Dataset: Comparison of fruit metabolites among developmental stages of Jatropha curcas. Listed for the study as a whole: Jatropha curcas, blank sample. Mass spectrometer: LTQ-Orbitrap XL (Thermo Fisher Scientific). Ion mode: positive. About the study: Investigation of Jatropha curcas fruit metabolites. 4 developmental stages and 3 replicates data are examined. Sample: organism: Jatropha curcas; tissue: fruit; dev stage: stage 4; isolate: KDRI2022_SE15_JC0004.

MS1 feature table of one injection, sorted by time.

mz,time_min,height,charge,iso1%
563.934,18.89,6.9e4,3,68
1184.128,18.89,6.0e4,1,64
307.102,18.89,4.4e4,-,-
492.171,18.89,3.8e4,-,-
567.171,18.89,3.3e4,-,-
307.092,18.92,1.6e5,-,-
204.027,18.92,5.0e4,-,-
975.095,18.92,4.4e4,1,47
114.091,18.95,7.6e4,-,-
420.186,18.95,6.4e4,-,-
207.985,18.95,6.2e4,-,-
330.566,18.95,5.1e4,-,-
245.186,18.98,1.0e5,-,-
272.150,18.98,8.8e4,-,-
270.191,18.98,6.7e4,-,-
611.161,18.98,5.0e4,-,-
603.132,18.98,4.7e4,1,32
253.165,18.98,4.4e4,-,-
139.038,18.98,3.9e4,-,-
298.222,18.98,3.7e4,-,-
388.254,19.01,1.1e5,-,-
877.219,19.01,3.7e4,-,-
374.145,19.04,8.0e4,-,-
174.128,19.04,5.1e4,-,-
469.769,19.04,3.6e4,-,-
1128.138,19.07,2.4e5,1,56
361.050,19.07,1.8e5,1,15
423.180,19.07,1.1e5,-,-
407.055,19.07,9.8e4,-,-
139.039,19.07,9.5e4,-,-
206.047,19.07,7.7e4,-,-
397.071,19.07,4.4e4,-,-
273.076,19.07,4.1e4,-,-
645.292,19.07,3.9e4,-,-
177.054,19.10,1.8e5,-,-
165.055,19.10,1.7e5,-,-
344.134,19.10,8.7e4,-,-
327.108,19.10,8.6e4,-,-
613.177,19.10,6.0e4,1,31
185.534,19.10,4.9e4,-,-
349.089,19.10,3.4e4,-,-
169.050,19.13,1.3e5,-,-
819.089,19.13,6.9e4,1,36
1443.342,19.13,5.7e4,1,84
1006.138,19.13,4.2e4,1,49
579.150,19.16,3.0e5,1,31
871.267,19.16,7.8e4,1,47
722.174,19.16,4.5e4,2,70
659.198,19.16,4.4e4,-,-
553.596,19.16,4.4e4,-,-
275.124,19.16,4.0e4,-,-
431.250,19.16,3.3e4,-,-
805.256,19.19,1.1e5,-,-
391.100,19.19,1.0e5,-,-
224.550,19.19,9.4e4,-,-
195.065,19.19,5.8e4,-,-
761.188,19.19,5.7e4,-,-
245.063,19.19,5.6e4,-,-
419.134,19.19,5.3e4,-,-
407.074,19.19,4.6e4,-,-
233.555,19.19,4.5e4,-,-
393.152,19.19,4.3e4,-,-
217.097,19.19,4.2e4,-,-
362.160,19.19,3.9e4,-,-
407.150,19.19,3.4e4,-,-
400.218,19.22,1.6e5,1,18
235.185,19.22,8.8e4,-,-
235.176,19.22,8.7e4,-,-
285.097,19.22,8.5e4,-,-
507.108,19.22,8.3e4,-,-
324.643,19.22,4.5e4,-,-
1028.485,19.22,3.6e4,2,68
193.086,19.22,3.5e4,-,-
725.208,19.29,2.9e5,1,42
984.096,19.29,2.3e5,1,46
380.134,19.29,2.3e5,-,-
931.106,19.29,8.6e4,1,47
559.214,19.29,8.5e4,-,-
437.203,19.29,3.6e4,-,-
1118.153,19.29,3.6e4,1,42
130.008,19.32,2.8e5,-,-
467.082,19.32,2.5e5,1,18
287.149,19.32,1.2e5,-,-
332.149,19.32,9.0e4,-,-
654.130,19.32,8.0e4,1,36
565.155,19.32,5.4e4,-,-
466.229,19.32,4.5e4,-,-
449.202,19.32,3.7e4,-,-
415.198,19.35,5.1e4,-,-
102.093,19.35,4.7e4,-,-
364.656,19.38,2.1e5,2,40
163.075,19.38,2.0e5,1,9
131.049,19.38,8.2e4,-,-
282.021,19.38,4.5e4,-,-
181.086,19.38,3.7e4,-,-
533.045,19.41,6.4e4,-,-
261.087,19.41,5.9e4,-,-
965.069,19.41,5.9e4,2,105
509.540,19.41,5.8e4,2,42
219.102,19.41,3.7e4,-,-
984.588,19.41,3.3e4,1,72
537.048,19.44,2.2e5,2,65
508.546,19.44,1.2e5,2,53
765.183,19.44,1.2e5,2,85
977.047,19.44,9.9e4,1,48
992.576,19.44,9.9e4,2,63
783.102,19.44,7.5e4,-,-
178.036,19.44,4.0e4,-,-
235.169,19.44,3.6e4,-,-
524.521,19.47,1.9e5,2,52
1286.457,19.47,6.6e4,2,151
1037.105,19.47,5.8e4,1,41
543.207,19.47,4.2e4,-,-
235.187,19.47,4.0e4,-,-
1176.003,19.47,3.8e4,-,-
1064.080,19.47,3.8e4,1,65
1000.563,19.47,3.6e4,2,62
975.071,19.50,3.2e5,1,47
991.045,19.50,1.7e5,1,36
331.154,19.50,1.4e5,1,24
516.535,19.50,1.4e5,2,58
1023.053,19.50,1.3e5,1,54
532.543,19.50,1.0e5,-,-
1287.961,19.50,3.6e4,2,84
784.047,19.50,3.3e4,-,-
525.523,19.50,3.3e4,-,-
857.973,19.52,9.4e4,3,161
245.186,19.58,2.2e5,-,-
209.154,19.58,1.0e5,-,-
565.155,19.58,4.6e4,-,-
1171.169,19.61,3.3e5,1,59
1111.111,19.61,3.0e5,1,47
227.164,19.61,2.1e5,-,-
639.083,19.61,1.1e5,-,-
1133.093,19.61,8.5e4,1,60
799.063,19.61,8.0e4,-,-
603.532,19.61,8.0e4,2,80
869.329,19.61,6.2e4,-,-
829.074,19.61,5.6e4,1,40
1241.136,19.61,5.0e4,-,-
1093.101,19.61,5.0e4,-,-
282.222,19.61,4.7e4,-,-
1222.102,19.61,4.6e4,1,48
910.647,19.61,4.2e4,3,131
587.557,19.61,4.0e4,2,54
1365.468,19.61,3.6e4,2,105
616.059,19.65,9.9e4,2,43
1149.067,19.65,5.2e4,1,46
637.104,19.65,5.0e4,-,-
1316.587,19.65,3.4e4,2,178
591.041,19.65,3.3e4,-,-
307.093,19.68,1.1e5,-,-
624.045,19.68,4.2e4,-,-
955.069,19.68,4.1e4,-,-
195.065,19.71,3.4e5,1,9
387.201,19.71,8.6e4,-,-
432.280,19.71,8.1e4,-,-
1189.181,19.71,6.4e4,-,-
357.118,19.71,6.1e4,-,-
549.255,19.71,4.8e4,-,-
374.145,19.71,4.4e4,-,-
177.055,19.71,4.1e4,-,-
427.082,19.71,3.4e4,-,-
281.138,19.74,3.4e5,3,44
225.076,19.74,1.5e5,-,-
470.184,19.74,1.1e5,1,24
421.203,19.74,9.2e4,-,-
400.218,19.74,7.8e4,-,-
207.065,19.74,4.7e4,-,-
102.093,19.74,3.9e4,-,-
179.070,19.74,3.8e4,-,-
1129.122,19.77,2.7e5,1,55
977.111,19.77,1.6e5,1,43
331.154,19.77,1.0e5,1,16
625.064,19.77,8.2e4,2,64
558.255,19.77,6.8e4,-,-
407.228,19.77,6.7e4,-,-
245.175,19.77,5.6e4,-,-
1151.103,19.77,5.2e4,1,59
917.320,19.77,3.4e4,-,-
633.050,19.77,3.4e4,-,-
312.238,19.77,3.4e4,-,-
267.180,19.81,7.3e4,-,-
284.207,19.81,6.3e4,-,-
1190.184,19.81,5.1e4,-,-
1240.113,19.81,4.7e4,1,43
361.165,19.81,3.7e4,-,-
604.551,19.81,3.7e4,-,-
289.073,19.81,3.6e4,-,-
289.162,19.81,3.5e4,-,-
306.134,19.84,3.8e5,2,52
467.082,19.84,3.6e4,-,-
452.198,19.87,9.7e4,2,39
507.113,19.87,6.1e4,-,-
215.125,19.87,4.5e4,-,-
193.144,19.90,6.9e4,-,-
415.198,19.90,4.3e4,-,-
587.137,19.93,9.2e4,-,-
322.568,19.93,7.8e4,2,29
563.934,19.93,4.9e4,-,-
